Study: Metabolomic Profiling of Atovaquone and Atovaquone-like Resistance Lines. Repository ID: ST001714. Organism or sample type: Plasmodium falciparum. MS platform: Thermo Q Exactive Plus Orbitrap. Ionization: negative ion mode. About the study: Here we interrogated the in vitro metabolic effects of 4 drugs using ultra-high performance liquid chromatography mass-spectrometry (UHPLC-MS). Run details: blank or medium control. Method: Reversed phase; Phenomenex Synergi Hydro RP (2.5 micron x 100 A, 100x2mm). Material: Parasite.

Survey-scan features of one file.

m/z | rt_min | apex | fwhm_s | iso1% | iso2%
293.985 | 7.11 | 1.2e5 | 62 | - | -
265.990 | 7.12 | 6.0e4 | 55 | - | -
233.103 | 7.14 | 1.8e5 | 9 | 11 | -
327.046 | 7.15 | 9.2e4 | 6 | - | -
264.997 | 7.15 | 6.1e4 | 69 | - | -
130.087 | 7.18 | 2.4e5 | 481 | - | -
221.983 | 7.18 | 1.4e5 | 99 | - | -
231.978 | 7.18 | 1.4e5 | 53 | - | -
185.043 | 7.18 | 1.1e5 | 30 | - | -
213.006 | 7.18 | 5.7e4 | 364 | - | -
231.135 | 7.19 | 4.0e5 | 4 | 12 | -
370.133 | 7.19 | 2.4e5 | 5 | 13 | -
207.090 | 7.19 | 1.2e5 | 5 | - | -
171.114 | 7.19 | 8.2e4 | 4 | - | -
217.119 | 7.20 | 6.0e4 | 4 | - | -
373.992 | 7.21 | 6.0e4 | 82 | - | -
208.075 | 7.22 | 5.7e4 | 13 | - | -
280.186 | 7.22 | 5.5e4 | 9 | - | -
303.234 | 7.23 | 2.6e5 | 15 | - | -
289.218 | 7.23 | 5.7e4 | 8 | - | -
204.124 | 7.24 | 3.9e5 | 16 | 11 | -
232.119 | 7.24 | 3.7e5 | 17 | 11 | -
344.134 | 7.24 | 9.6e4 | 10 | - | -
218.103 | 7.24 | 9.4e4 | 18 | - | -
296.187 | 7.26 | 2.4e5 | 6 | 17 | -
118.927 | 7.27 | 9.4e4 | 6 | - | -
251.974 | 7.29 | 2.3e5 | 66 | - | -
143.108 | 7.29 | 1.9e5 | 473 | - | -
176.093 | 7.29 | 1.5e5 | 121 | - | -
209.963 | 7.29 | 1.4e5 | 90 | - | -
105.017 | 7.29 | 1.0e5 | 33 | - | -
122.033 | 7.29 | 1.0e5 | 233 | - | -
223.979 | 7.29 | 9.9e4 | 29 | - | -
191.073 | 7.30 | 2.8e5 | 6 | 7 | -
224.096 | 7.30 | 9.0e4 | 15 | - | -
203.093 | 7.30 | 7.4e4 | 27 | - | -
190.077 | 7.31 | 7.2e4 | 6 | - | -
288.218 | 7.32 | 7.6e4 | 6 | - | -
360.239 | 7.32 | 6.1e4 | 6 | 27 | -
153.103 | 7.34 | 1.6e5 | 7 | 12 | -
